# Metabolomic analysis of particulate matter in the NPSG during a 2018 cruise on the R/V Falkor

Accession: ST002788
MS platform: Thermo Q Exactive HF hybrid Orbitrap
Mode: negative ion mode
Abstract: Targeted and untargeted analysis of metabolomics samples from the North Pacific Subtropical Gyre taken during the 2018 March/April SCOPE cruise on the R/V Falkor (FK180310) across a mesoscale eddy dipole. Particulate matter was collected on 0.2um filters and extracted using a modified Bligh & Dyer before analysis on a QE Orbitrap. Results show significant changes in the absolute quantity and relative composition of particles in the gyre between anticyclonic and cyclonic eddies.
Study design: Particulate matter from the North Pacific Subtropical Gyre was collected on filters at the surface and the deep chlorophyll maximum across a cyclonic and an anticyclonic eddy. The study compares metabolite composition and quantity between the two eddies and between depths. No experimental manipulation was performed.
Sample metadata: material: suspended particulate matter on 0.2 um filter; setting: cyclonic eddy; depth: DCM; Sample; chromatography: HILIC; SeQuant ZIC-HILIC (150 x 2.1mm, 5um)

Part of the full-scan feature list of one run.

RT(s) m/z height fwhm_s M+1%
5 746.746 6.4e5 4 -
5 136.051 5.9e5 4 -
5 122.035 5.2e5 4 -
5 131.035 4.8e5 4 -
5 171.067 4.0e5 4 -
5 150.066 3.8e5 7 -
5 96.008 2.8e5 4 -
5 137.035 2.4e5 4 -
5 114.019 1.8e5 4 -
7 74.024 2.6e5 21 -
8 82.040 6.1e5 19 -
8 121.028 5.4e5 6 -
8 89.023 5.1e5 5 -
8 227.201 3.6e5 9 -
8 383.889 3.4e5 5 -
8 138.940 2.7e5 8 -
8 102.989 2.2e5 6 -
8 562.799 6.8e5 6 -
8 264.899 6.7e5 3 -
8 118.941 6.4e5 9 -
8 158.934 5.4e5 5 -
8 449.861 5.4e5 6 -
8 411.884 5.3e5 7 -
8 462.868 4.8e5 6 -
8 462.849 4.8e5 9 -
8 199.955 4.8e5 8 -
8 224.906 4.5e5 7 -
8 365.869 4.3e5 6 -
8 370.863 3.8e5 5 -
8 330.871 3.6e5 6 -
8 124.000 3.1e5 12 -
8 436.835 2.7e5 5 -
9 409.867 6.1e5 9 -
9 356.885 4.8e5 12 -
9 250.920 4.7e5 11 -
9 385.866 4.1e5 4 -
9 227.385 3.6e5 8 -
9 211.953 3.0e5 9 -
9 134.972 2.5e5 10 -
9 283.906 2.3e5 15 -
